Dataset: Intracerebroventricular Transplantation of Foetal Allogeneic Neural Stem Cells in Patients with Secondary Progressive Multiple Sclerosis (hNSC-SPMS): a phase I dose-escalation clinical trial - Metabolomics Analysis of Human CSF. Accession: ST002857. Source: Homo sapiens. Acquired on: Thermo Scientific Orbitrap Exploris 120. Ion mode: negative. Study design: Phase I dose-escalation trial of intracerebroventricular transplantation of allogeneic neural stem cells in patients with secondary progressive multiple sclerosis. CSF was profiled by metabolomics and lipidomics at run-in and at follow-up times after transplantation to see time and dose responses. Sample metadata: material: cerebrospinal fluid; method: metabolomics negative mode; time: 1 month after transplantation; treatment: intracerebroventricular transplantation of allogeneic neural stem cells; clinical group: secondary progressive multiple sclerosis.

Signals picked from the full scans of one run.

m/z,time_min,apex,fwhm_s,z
431.033,2.02,1.2e5,3,-
381.123,2.02,1.0e5,3,-
227.129,2.02,8.3e4,5,-
287.223,2.02,6.5e4,2,-
337.206,2.03,9.7e5,1,-
804.576,2.03,7.9e5,13,1
89.024,2.03,6.2e5,2,-
302.059,2.03,4.9e5,1,-
316.075,2.03,4.4e5,1,-
259.119,2.03,3.1e5,1,-
167.020,2.03,2.8e5,1,-
269.034,2.03,2.1e5,1,-
335.135,2.03,2.0e5,4,-
455.268,2.03,8.7e4,4,-
309.171,2.03,7.8e4,2,-
872.694,2.03,7.7e4,2,-
165.056,2.03,7.0e4,2,-
270.208,2.03,6.1e5,1,1
429.029,2.03,1.6e5,2,-
832.603,2.03,1.6e5,9,-
183.103,2.03,1.4e5,3,-
391.056,2.03,1.2e5,2,-
843.660,2.03,1.1e5,6,-
136.967,2.03,1.1e5,7,-
122.951,2.03,9.3e4,5,-
430.181,2.03,8.5e4,3,-
449.043,2.03,7.3e4,2,-
197.118,2.03,6.4e4,3,-
223.798,2.04,7.5e5,7,-
842.592,2.04,6.7e5,8,-
277.144,2.04,5.7e5,1,-
225.796,2.04,4.8e5,7,-
180.957,2.04,3.9e5,7,-
427.032,2.04,3.7e5,2,-
792.532,2.04,2.1e5,6,-
175.076,2.04,1.9e5,3,-
433.012,2.04,1.8e5,2,-
445.239,2.04,1.6e5,6,-
778.559,2.04,1.5e5,8,-
271.888,2.04,9.5e4,6,-
454.052,2.04,8.3e4,2,-
195.103,2.04,8.3e4,3,-
236.879,2.04,7.0e4,2,-
413.166,2.04,6.7e4,3,-
251.114,2.04,6.4e4,6,-
802.560,2.04,8.3e5,14,-
134.865,2.04,7.3e5,9,-
417.211,2.04,4.9e5,1,1
136.863,2.04,4.2e5,7,-
152.035,2.04,3.9e5,2,-
792.576,2.04,2.8e5,9,-
167.837,2.04,2.0e5,10,-
353.215,2.04,1.9e5,1,-
149.945,2.04,1.5e5,9,-
227.794,2.04,1.2e5,5,-
789.613,2.04,1.0e5,6,-
876.506,2.04,8.4e4,7,-
898.579,2.04,8.1e4,5,-
368.265,2.04,7.4e4,2,-
219.103,2.04,6.5e4,5,-
163.076,2.05,1.1e6,2,1
134.866,2.05,4.1e5,8,-
317.073,2.05,3.5e5,1,-
147.947,2.05,2.8e5,9,-
283.049,2.05,2.7e5,2,-
829.579,2.05,1.6e5,9,-
421.030,2.05,1.4e5,3,-
191.071,2.05,1.4e5,4,-
265.093,2.05,1.3e5,2,-
333.102,2.05,1.1e5,1,-
917.479,2.05,1.0e5,4,2
241.002,2.05,9.7e4,1,-
276.118,2.05,8.9e4,2,-
215.165,2.05,8.4e5,1,-
227.165,2.05,4.4e5,1,-
256.054,2.05,2.2e5,2,-
257.051,2.05,1.7e5,2,-
227.022,2.05,1.2e5,3,-
345.228,2.05,9.7e4,2,-
138.965,2.05,8.5e4,4,-
171.832,2.05,7.6e4,5,-
359.011,2.05,7.6e4,2,-
855.595,2.05,7.1e4,5,1
357.014,2.05,4.8e5,3,-
870.679,2.05,8.6e4,8,-
631.123,2.06,6.8e5,1,-
352.033,2.06,5.5e5,2,-
305.031,2.06,4.9e5,1,-
291.016,2.06,4.7e5,1,-
177.056,2.06,3.6e5,1,-
828.576,2.06,3.0e5,10,-
378.053,2.06,2.8e5,2,-
354.030,2.06,2.7e5,1,-
329.233,2.06,2.3e5,1,-
469.283,2.06,2.0e5,2,-
655.159,2.06,1.9e5,7,-
794.548,2.06,1.9e5,6,1
371.066,2.06,1.4e5,2,-
806.587,2.06,1.3e5,9,-
444.245,2.06,9.6e4,7,-
855.660,2.06,8.9e4,8,-
66.010,2.06,8.7e4,12,-
467.232,2.06,8.6e4,9,-
779.564,2.06,8.4e4,8,-
700.529,2.06,6.9e4,5,-
401.302,2.06,1.0e6,1,1
229.181,2.06,7.6e5,1,-
134.895,2.06,7.1e5,6,-
803.564,2.06,5.0e5,9,-
831.595,2.06,4.9e5,9,-
149.010,2.06,3.9e5,3,-
417.322,2.06,3.7e5,15,-
820.599,2.06,3.0e5,8,1
421.148,2.06,2.3e5,9,-
284.268,2.06,2.0e5,11,-
593.122,2.06,2.0e5,5,-
490.281,2.06,1.8e5,2,-
379.050,2.06,1.8e5,2,-
810.529,2.06,1.5e5,5,-
355.028,2.06,1.5e5,1,-
847.625,2.06,1.5e5,7,-
870.622,2.06,1.4e5,6,1
429.051,2.06,1.3e5,2,-
319.052,2.06,1.2e5,1,-
155.874,2.06,1.2e5,4,-
581.140,2.06,1.1e5,2,-
431.228,2.06,1.0e5,2,-
892.607,2.06,9.7e4,5,-
224.803,2.06,9.6e4,7,-
854.591,2.06,9.4e4,9,-
793.535,2.06,9.0e4,4,-
871.690,2.06,8.3e4,9,-
387.293,2.06,6.9e4,2,-
237.150,2.07,1.2e6,2,1
275.114,2.07,8.4e5,1,-
156.912,2.07,2.1e5,6,-
182.955,2.07,1.9e5,6,-
283.191,2.07,1.5e5,3,-
819.552,2.07,1.1e5,6,-
269.889,2.07,9.2e4,6,-
730.143,2.07,8.2e4,3,-
158.911,2.07,8.1e4,3,-
489.147,2.07,7.6e4,3,-
305.067,2.07,7.8e5,1,-
301.060,2.07,6.0e5,1,-
237.044,2.07,5.5e5,1,-
189.092,2.07,4.5e5,2,1
391.289,2.07,1.8e5,6,-
378.294,2.07,1.5e5,2,-
305.176,2.07,1.4e5,2,-
241.181,2.07,1.3e5,3,-
408.269,2.07,1.2e5,3,-
392.317,2.07,1.0e5,5,-
191.108,2.07,9.5e4,2,-
804.612,2.07,9.4e4,7,1
657.157,2.07,9.3e4,5,-
411.001,2.07,9.3e4,2,-
752.560,2.07,7.9e4,5,-
474.406,2.07,7.7e4,2,-
833.610,2.07,7.3e4,7,-
670.175,2.07,7.2e4,4,-
213.150,2.08,7.6e5,2,-
301.006,2.08,6.1e5,2,-
271.191,2.08,5.7e5,1,-
177.092,2.08,2.4e5,2,-
215.051,2.08,2.4e5,1,-
216.854,2.08,1.9e5,3,-
820.564,2.08,1.6e5,6,-
302.005,2.08,1.4e5,2,-
381.195,2.08,1.2e5,3,-
68.996,2.08,1.2e5,5,-
219.103,2.08,1.1e5,1,-
656.160,2.08,1.1e5,8,-
426.187,2.08,1.1e5,6,-
343.267,2.08,9.5e4,5,-
509.362,2.08,9.4e4,3,-
249.841,2.08,8.2e4,5,-
161.914,2.08,8.0e4,2,-
489.278,2.08,3.8e5,2,-
375.079,2.08,3.2e5,2,-
357.228,2.08,3.1e5,2,-
247.843,2.08,2.4e5,5,-
245.845,2.08,2.4e5,5,-
293.176,2.08,2.3e5,2,-
281.249,2.08,1.4e5,4,-
98.907,2.08,1.4e5,2,-
418.326,2.08,1.1e5,9,-
282.995,2.08,1.0e5,3,-
103.004,2.08,1.0e5,7,-
112.052,2.08,9.0e4,10,-
368.219,2.08,9.0e4,4,-
112.922,2.08,7.2e4,5,-
352.202,2.09,2.7e5,6,-
743.139,2.09,2.6e5,4,1
366.168,2.09,2.3e5,7,-
403.325,2.09,2.2e5,4,-
446.170,2.09,2.1e5,8,-
205.087,2.09,2.1e5,1,-
868.607,2.09,1.7e5,8,1
112.988,2.09,1.6e5,4,-
211.127,2.09,1.5e5,6,-
417.268,2.09,1.5e5,2,-
470.261,2.09,1.5e5,8,-
715.126,2.09,1.4e5,3,-
103.957,2.09,1.3e5,2,-
669.175,2.09,1.2e5,4,-
554.346,2.09,1.1e5,1,-
248.080,2.09,9.5e4,11,-
874.490,2.09,8.1e4,8,1
404.292,2.09,8.0e4,4,-
593.373,2.09,7.4e4,1,-
525.202,2.09,6.9e4,1,-
533.352,2.09,6.7e4,3,-
519.391,2.09,9.9e5,5,1
283.264,2.09,7.5e5,13,-
306.201,2.09,7.3e5,5,-
407.265,2.09,4.5e5,7,-
371.138,2.09,4.5e5,7,-
803.197,2.09,4.4e5,5,1
383.175,2.09,4.4e5,7,-
429.180,2.09,4.2e5,9,-
417.341,2.09,4.1e5,5,-
534.409,2.09,3.9e5,4,-
306.197,2.09,3.7e5,5,-
449.295,2.09,3.6e5,2,-
443.242,2.09,3.4e5,10,-
595.102,2.09,3.2e5,3,-
443.196,2.09,3.0e5,7,1
367.161,2.09,2.7e5,6,-
454.274,2.09,2.2e5,7,-
256.236,2.09,2.1e5,21,-
669.121,2.09,1.9e5,3,-
253.217,2.09,1.9e5,8,-
473.385,2.09,1.8e5,2,-
343.171,2.09,1.7e5,6,-
793.579,2.09,1.6e5,8,-
315.218,2.09,1.5e5,2,-
135.895,2.09,1.4e5,3,-
403.306,2.09,1.4e5,13,-
426.188,2.09,1.3e5,1,-
359.262,2.09,1.3e5,4,-
597.099,2.09,1.3e5,4,-
155.108,2.09,1.2e5,3,-
324.218,2.09,1.2e5,1,-
902.522,2.09,1.1e5,5,-
412.170,2.09,1.0e5,3,-
201.957,2.09,9.9e4,3,-
611.402,2.09,9.7e4,2,-
251.165,2.09,9.1e4,2,-
421.263,2.09,8.6e4,6,-
354.203,2.09,7.9e4,1,-
153.869,2.09,7.9e4,2,-
287.223,2.09,7.6e4,1,-
101.061,2.09,6.7e4,2,-
377.058,2.10,7.0e5,1,-
157.123,2.10,5.9e5,1,-
335.117,2.10,5.6e5,1,-
468.290,2.10,5.4e5,6,-
341.174,2.10,3.9e5,8,-
357.123,2.10,3.8e5,9,-
166.051,2.10,3.4e5,2,-
672.100,2.10,2.7e5,3,1
193.087,2.10,1.9e5,1,-
357.247,2.10,1.8e5,2,-
465.307,2.10,1.3e5,5,-
405.304,2.10,1.3e5,5,-
451.291,2.10,1.2e5,5,-
671.118,2.10,1.0e5,3,-
138.860,2.10,8.9e4,7,-
435.278,2.10,7.7e4,2,-
375.025,2.10,1.3e6,2,-
379.216,2.10,1.2e6,2,-
89.024,2.10,8.0e5,5,-
830.592,2.11,1.3e6,4,-
846.615,2.11,7.6e5,2,-
151.007,2.11,6.6e5,2,-
843.595,2.11,4.5e5,5,-
92.022,2.11,1.2e6,2,-
301.006,2.11,8.9e5,2,-
545.264,2.12,1.3e6,2,-
819.595,2.12,1.2e6,4,-
277.033,2.12,8.8e5,2,-
78.919,2.12,6.2e5,114,-
150.009,2.12,4.3e5,2,-
371.066,2.12,1.3e6,1,-
301.078,2.12,1.1e6,1,-
287.062,2.12,9.5e5,2,-
316.057,2.12,6.2e5,2,-
359.047,2.13,1.2e6,1,-
842.591,2.13,6.2e5,6,-
345.032,2.13,4.3e5,1,-
237.044,2.13,4.0e5,1,-
831.595,2.13,4.3e5,2,-
473.218,2.13,4.1e5,1,-
820.600,2.13,2.7e5,6,-
463.113,2.13,2.2e5,2,-
180.957,2.13,2.1e5,6,-
255.233,2.14,1.2e6,30,-
352.206,2.14,1.1e6,8,-
803.197,2.14,4.8e5,2,1
352.202,2.14,4.4e5,2,-
803.564,2.14,3.0e5,4,-
417.268,2.14,2.4e5,7,-
405.268,2.14,1.8e5,1,-
129.056,2.14,1.7e5,2,-
450.297,2.14,1.6e5,2,-
403.306,2.14,1.6e5,1,-
670.121,2.14,1.5e5,2,-
313.238,2.14,1.2e5,3,-
155.874,2.14,9.0e4,1,-
377.004,2.14,1.3e6,1,-
503.031,2.14,1.2e6,1,-
377.290,2.14,7.2e5,2,-
80.917,2.14,5.2e5,3,-
443.196,2.14,4.5e5,6,-
136.863,2.14,3.4e5,2,-
311.117,2.14,2.6e5,4,-
155.002,2.14,2.1e5,1,-
229.181,2.14,2.1e5,1,-
147.947,2.14,2.0e5,3,-
143.108,2.14,1.9e5,1,-
134.047,2.14,1.4e5,1,-
418.325,2.14,1.3e5,1,-
411.170,2.14,1.0e6,9,-
203.108,2.14,3.4e5,1,-
313.202,2.14,2.9e5,1,-
387.097,2.14,2.9e5,3,-
357.247,2.14,2.8e5,4,-
411.001,2.14,2.8e5,2,-
465.075,2.14,2.4e5,1,-
419.283,2.14,2.2e5,5,-
430.183,2.14,1.2e5,1,-
247.843,2.14,1.2e5,1,-
103.004,2.14,1.0e5,1,-
371.244,2.15,1.2e6,1,1
112.986,2.15,9.5e5,15,-
371.138,2.15,4.4e5,5,-
366.163,2.15,3.7e5,5,-
421.030,2.15,2.9e5,1,-
302.022,2.15,2.8e5,1,-
821.566,2.15,2.0e5,1,-
519.158,2.15,1.5e5,1,-
847.625,2.15,1.3e5,1,-
115.076,2.15,1.2e5,4,-
467.232,2.15,4.7e5,1,-
221.800,2.15,2.1e5,2,-
275.036,2.16,1.2e6,1,-
461.116,2.16,7.4e5,8,1
277.033,2.16,6.9e5,1,-
383.175,2.16,6.2e5,7,-
195.015,2.16,5.7e5,1,-
301.006,2.16,3.7e5,1,-
289.059,2.16,3.5e5,1,-
357.050,2.16,2.4e5,1,-
115.040,2.16,2.1e5,4,-
721.128,2.16,2.0e5,2,-
455.214,2.16,1.9e5,2,-
149.061,2.16,1.8e5,6,-
799.124,2.16,1.5e5,5,-
599.097,2.16,1.4e5,2,-
207.139,2.16,6.0e5,2,-
169.017,2.16,3.1e5,2,-
223.798,2.16,2.5e5,3,-
797.126,2.16,1.7e5,4,-
222.125,2.16,1.5e5,6,-
687.150,2.16,1.4e5,4,-
746.137,2.16,1.3e5,3,-
672.100,2.17,1.1e6,6,-
675.096,2.17,1.9e5,3,-
427.182,2.17,1.3e5,3,-
253.075,2.17,8.3e5,1,-
598.099,2.17,3.2e5,4,-
403.252,2.17,1.4e5,6,-
443.242,2.18,1.2e6,6,-
419.151,2.18,1.0e6,5,-
463.328,2.18,9.4e5,1,-
136.892,2.18,9.3e5,5,-
117.929,2.18,9.0e5,5,-
470.261,2.18,6.3e5,1,-
429.180,2.18,6.3e5,6,1
375.060,2.18,6.1e5,1,-
421.148,2.18,4.3e5,2,-
465.307,2.18,3.3e5,7,-
135.895,2.18,3.1e5,2,-
535.413,2.18,1.7e5,7,-
525.201,2.18,1.2e5,5,-
167.837,2.18,1.1e5,4,-
673.097,2.18,9.9e5,3,1
435.082,2.18,9.9e5,1,-
427.050,2.18,6.9e5,1,-
357.068,2.18,5.7e5,1,-
446.170,2.18,4.8e5,5,-
452.072,2.18,4.6e5,1,-
168.020,2.18,4.4e5,1,-
377.075,2.18,3.2e5,1,-
316.057,2.18,3.2e5,1,-
390.094,2.18,2.9e5,2,-
685.151,2.18,2.6e5,4,-
686.152,2.18,1.9e5,4,-
156.912,2.18,1.3e5,4,-
